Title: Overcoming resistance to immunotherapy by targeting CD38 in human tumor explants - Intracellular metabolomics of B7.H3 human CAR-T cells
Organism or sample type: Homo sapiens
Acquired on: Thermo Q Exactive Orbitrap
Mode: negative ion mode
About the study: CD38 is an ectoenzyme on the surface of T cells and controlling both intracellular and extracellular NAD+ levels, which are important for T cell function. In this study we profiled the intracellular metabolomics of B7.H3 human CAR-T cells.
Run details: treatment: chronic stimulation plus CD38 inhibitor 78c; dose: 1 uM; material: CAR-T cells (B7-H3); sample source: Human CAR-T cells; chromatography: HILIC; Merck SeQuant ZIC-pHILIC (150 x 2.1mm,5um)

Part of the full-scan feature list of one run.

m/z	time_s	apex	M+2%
257.924	822	2.6e5	-
170.993	822	1.4e5	-
145.014	823	7.7e5	-
302.051	823	4.7e5	-
117.019	823	2.8e5	-
292.977	824	8.5e5	-
115.003	824	5.4e5	-
291.981	824	2.2e5	-
370.955	826	7.5e5	6
369.959	826	2.1e5	-
448.932	826	2.0e5	-
209.009	830	1.8e5	-
198.988	832	4.1e5	-
390.981	832	3.6e5	-
335.025	832	1.9e5	-
319.030	832	1.9e5	-
275.935	832	1.4e5	-
366.927	833	1.8e5	-
192.069	838	2.3e5	-
299.004	838	1.6e5	-
271.009	841	1.5e5	-
333.046	842	5.0e5	-
289.020	843	4.2e5	-
173.957	844	7.1e5	-
163.025	844	2.2e5	-
174.107	844	2.1e5	-
275.040	844	1.9e5	-
235.078	844	1.7e5	-
337.041	844	1.4e5	-
231.014	845	1.0e6	-
195.086	845	4.0e5	-
169.014	845	1.4e5	-
182.109	848	2.3e5	-
245.087	848	2.2e5	-
379.206	848	1.4e5	-
138.093	849	6.7e5	-
131.082	849	6.3e5	-
205.094	849	5.5e5	-
155.947	849	2.2e5	-
187.071	850	1.7e5	-
311.058	850	1.4e5	-
133.014	856	1.8e5	-
259.009	861	5.8e5	-
379.051	861	2.7e5	-
273.025	861	2.7e5	-
187.024	861	2.0e5	-
94.993	864	2.9e5	-
387.020	871	2.9e5	-
94.993	877	3.3e5	-
196.976	877	3.2e5	-
297.917	878	1.5e5	-
192.911	882	6.7e5	-
351.860	882	3.2e5	-
270.888	883	2.9e5	-
117.928	883	1.6e5	-
271.009	884	1.9e5	-
196.903	888	5.2e5	-
274.880	888	5.0e5	-
96.977	890	5.5e5	-
149.009	891	8.3e5	-
299.004	891	4.7e5	-
398.873	891	1.6e5	-
273.882	893	1.1e6	-
428.837	893	2.9e5	-
118.998	894	2.3e5	-
352.857	894	2.1e5	-
227.019	894	1.8e5	-
196.910	894	1.7e5	-
225.003	894	1.4e5	-
320.895	897	4.1e5	-
280.902	899	2.2e5	-
94.993	900	3.5e5	-
112.937	901	4.7e5	-
124.988	905	1.4e5	-
331.030	908	2.1e5	-
257.030	909	1.7e5	-
94.993	912	3.9e5	-
299.062	912	2.2e5	-
149.027	912	1.5e5	-
310.902	919	5.5e5	-
370.869	919	2.7e5	-
137.940	920	3.1e5	-
414.875	921	3.3e5	-
292.891	924	5.4e5	-
260.873	924	3.9e5	-
372.970	924	1.7e5	-
335.902	926	2.7e5	-
158.925	926	1.8e5	-
336.898	927	9.0e5	-
484.879	927	6.8e5	-
282.855	927	1.7e5	-
318.858	927	1.6e5	-
474.842	929	3.8e5	24
396.865	929	3.3e5	-
405.031	932	1.4e5	-
96.977	936	5.5e5	-
407.901	936	2.7e5	-
388.891	937	1.4e5	-
94.993	938	4.2e5	-
170.997	938	3.4e5	-
